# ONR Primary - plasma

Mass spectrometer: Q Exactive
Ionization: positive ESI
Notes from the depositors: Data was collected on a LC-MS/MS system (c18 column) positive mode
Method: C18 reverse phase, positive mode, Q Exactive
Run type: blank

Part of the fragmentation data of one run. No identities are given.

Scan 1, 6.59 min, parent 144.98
over 50%:
121.9661
15 to 50%:
62.9295 / 103.9556
up to 15%:
144.9822

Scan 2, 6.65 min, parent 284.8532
over 50%:
74.9312
15 to 50%:
115.9574 / 116.0525 / 238.8216 / 243.2887 / 256.8326

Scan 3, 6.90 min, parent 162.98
over 50%:
121.9579
15 to 50%:
80.9315
up to 15%:
98.9420 / 100.0244 / 123.0402 / 139.9683

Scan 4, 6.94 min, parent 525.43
over 50%:
507.4152 / 525.4260
15 to 50%:
69.0451 / 271.1297 / 508.4181
up to 15%:
171.0142 / 435.7344 / 439.3158 / 509.3967 / 510.0890

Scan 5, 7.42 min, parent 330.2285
over 50%:
171.0140
15 to 50%:
153.0033 / 155.0191 / 239.1129 / 307.2114
up to 15%:
137.0088 / 172.0140 / 178.0351 / 185.0302 / 194.0299 / 221.1027 / 223.1180 / 246.1340 / 262.1286

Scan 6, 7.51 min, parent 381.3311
over 50%:
381.3297
15 to 50%:
129.0479 / 145.0428
up to 15%:
80.9478 / 113.0163 / 131.0270 / 347.2905 / 363.3204 / 365.2991

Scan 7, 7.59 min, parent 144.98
over 50%:
121.9661
15 to 50%:
62.9294 / 103.9556 / 144.9821

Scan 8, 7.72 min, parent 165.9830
over 50%:
84.9598 / 142.9669
15 to 50%:
123.9548 / 124.0869 / 125.9535 / 165.9829
up to 15%:
83.0605 / 83.9298 / 102.9481 / 102.9703 / 124.9560 / 125.0710 / 125.0821 / 125.9640 / 125.9861 / 143.9653 / 143.9969 / 148.0870

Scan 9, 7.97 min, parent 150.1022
over 50%:
87.0041 / 110.0200
15 to 50%:
77.9989 / 113.9637
up to 15%:
86.0065 / 89.0084 / 94.0119 / 96.0093 / 98.0136 / 109.0224 / 109.0761 / 112.9667 / 131.9742 / 150.1023

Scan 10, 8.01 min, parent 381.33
over 50%:
381.3297
15 to 50%:
129.0479 / 145.0428
up to 15%:
80.9480 / 131.0269 / 147.0226 / 347.2883 / 363.3174 / 365.2981

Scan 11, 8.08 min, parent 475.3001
over 50%:
251.0467 / 307.1090 / 363.1722
15 to 50%:
57.0704
up to 15%:
80.9481 / 419.2350

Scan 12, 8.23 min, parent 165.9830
over 50%:
84.9598 / 124.0869 / 142.9669
15 to 50%:
83.0605 / 125.0822 / 125.9536 / 165.9829
up to 15%:
83.9298 / 84.9378 / 102.9481 / 102.9702 / 123.9547 / 124.9561 / 125.0712 / 125.9641 / 125.9860 / 143.9651 / 148.0869

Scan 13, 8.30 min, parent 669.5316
over 50%:
339.2282 / 507.4165 / 669.5240
15 to 50%:
69.0452 / 80.9481 / 229.0014
up to 15%:
50.9146 / 50.9170 / 50.9494 / 69.9848 / 82.9448 / 86.0128 / 114.0118 / 214.9870 / 215.9179 / 254.9574 / 349.0963

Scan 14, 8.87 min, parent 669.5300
over 50%:
339.2285 / 507.4168 / 669.5231
15 to 50%:
69.0450 / 80.9481 / 171.0142 / 173.0108 / 214.9855 / 229.0013 / 508.4196
up to 15%:
153.0030 / 172.0145 / 197.0111 / 198.9910 / 247.0119 / 340.2321 / 470.1190

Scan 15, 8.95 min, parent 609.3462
over 50%:
609.3401
up to 15%:
58.8983 / 80.9480 / 115.0394 / 175.9293 / 273.0053 / 305.3542 / 382.2028

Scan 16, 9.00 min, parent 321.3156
over 50%:
69.0703 / 83.0856 / 95.0856 / 97.1013 / 321.3153
15 to 50%:
55.0549 / 57.0705 / 67.0546 / 71.0858 / 81.0701 / 109.1013 / 111.1170 / 121.1014 / 123.1169 / 135.1172 / 149.1327 / 274.8542 / 303.3037

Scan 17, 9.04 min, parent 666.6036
over 50%:
171.0141
15 to 50%:
153.0034 / 155.0193 / 194.0300 / 391.3061
up to 15%:
178.0349 / 185.0299 / 283.2633 / 414.3223 / 643.5903

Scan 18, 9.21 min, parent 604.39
over 50%:
177.1275 / 207.1018 / 263.1639
15 to 50%:
87.0442 / 121.0648
up to 15%:
163.0756 / 178.1310 / 219.1388 / 264.1676

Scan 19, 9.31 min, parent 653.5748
over 50%:
185.0297 / 653.5718
15 to 50%:
167.0191 / 169.0347 / 171.0141
up to 15%:
153.0037 / 155.0192 / 194.0317

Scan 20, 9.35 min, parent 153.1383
over 50%:
153.1387
15 to 50%:
89.0020 / 112.0179
up to 15%:
79.9969 / 88.0043 / 90.0007 / 96.0098 / 97.0096 / 98.0073 / 100.0142 / 101.0113 / 110.0714 / 111.0203 / 111.0666 / 113.0166 / 117.9595 / 135.9700 / 140.9755

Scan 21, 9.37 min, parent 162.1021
over 50%:
162.1026
15 to 50%:
122.0713
up to 15%:
64.9276 / 80.0498 / 95.0603 / 105.0334 / 120.0557 / 120.0807 / 121.0757 / 122.0839 / 123.0792 / 123.9645 / 134.0711 / 135.0916 / 136.0866 / 137.9798 / 138.9832 / 138.9927

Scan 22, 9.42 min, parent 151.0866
over 50%:
88.0043 / 111.0203
15 to 50%:
89.0020 / 97.0096 / 112.0179
up to 15%:
78.9991 / 87.0041 / 95.0121 / 98.0072 / 100.0142 / 110.0714 / 115.9641 / 124.0871 / 133.9746 / 138.9801 / 151.0867

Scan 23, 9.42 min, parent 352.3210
over 50%:
81.0700 / 95.0855 / 109.1010 / 335.2957
15 to 50%:
57.0705 / 67.0546 / 69.0701 / 97.1012 / 121.1012 / 123.1168 / 135.1169 / 317.2846
up to 15%:
55.0548 / 71.0857 / 79.0542 / 83.0856 / 107.0854 / 111.1171

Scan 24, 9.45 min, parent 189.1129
over 50%:
123.9644 / 146.9803
15 to 50%:
64.9276 / 106.9046 / 124.9681 / 147.9843 / 148.0869 / 189.1142
up to 15%:
105.9537 / 107.0604 / 121.9665 / 137.9803 / 147.9310 / 149.0239 / 149.0827 / 172.0873

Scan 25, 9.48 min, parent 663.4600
over 50%:
439.2035 / 495.2646
15 to 50%:
57.0704 / 383.1401 / 551.3279
up to 15%:
77.1054 / 105.9989 / 197.8308 / 524.7828 / 607.3901

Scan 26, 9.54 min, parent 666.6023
over 50%:
171.0140
15 to 50%:
153.0034 / 155.0191 / 194.0300 / 391.3063
up to 15%:
172.0140 / 178.0350 / 185.0293 / 283.2634 / 414.3200 / 643.5884

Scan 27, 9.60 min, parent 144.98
over 50%:
121.9662
15 to 50%:
62.9295 / 103.9556 / 144.9822

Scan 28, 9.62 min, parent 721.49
over 50%:
91.0575 / 147.1197
15 to 50%:
73.0471 / 77.0420 / 105.0732 / 114.0736 / 170.1359
up to 15%:
59.0317 / 61.0109 / 83.0856 / 93.0368 / 119.0885 / 128.0891 / 133.1035 / 161.1356 / 217.1987 / 240.2145 / 548.7785

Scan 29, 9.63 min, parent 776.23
over 50%:
73.0471 / 91.0575 / 285.0096 / 299.0613 / 355.0703 / 359.0287
15 to 50%:
114.0735 / 149.0450 / 167.0555 / 223.0639 / 225.0432 / 371.1016 / 429.0892
up to 15%:
281.0507 / 297.0823 / 300.0620 / 356.0712 / 360.0299

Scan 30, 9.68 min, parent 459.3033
over 50%:
235.0519 / 291.1141 / 347.1773
15 to 50%:
57.0704
up to 15%:
73.0286 / 91.9148 / 95.0493 / 147.1171 / 403.2421
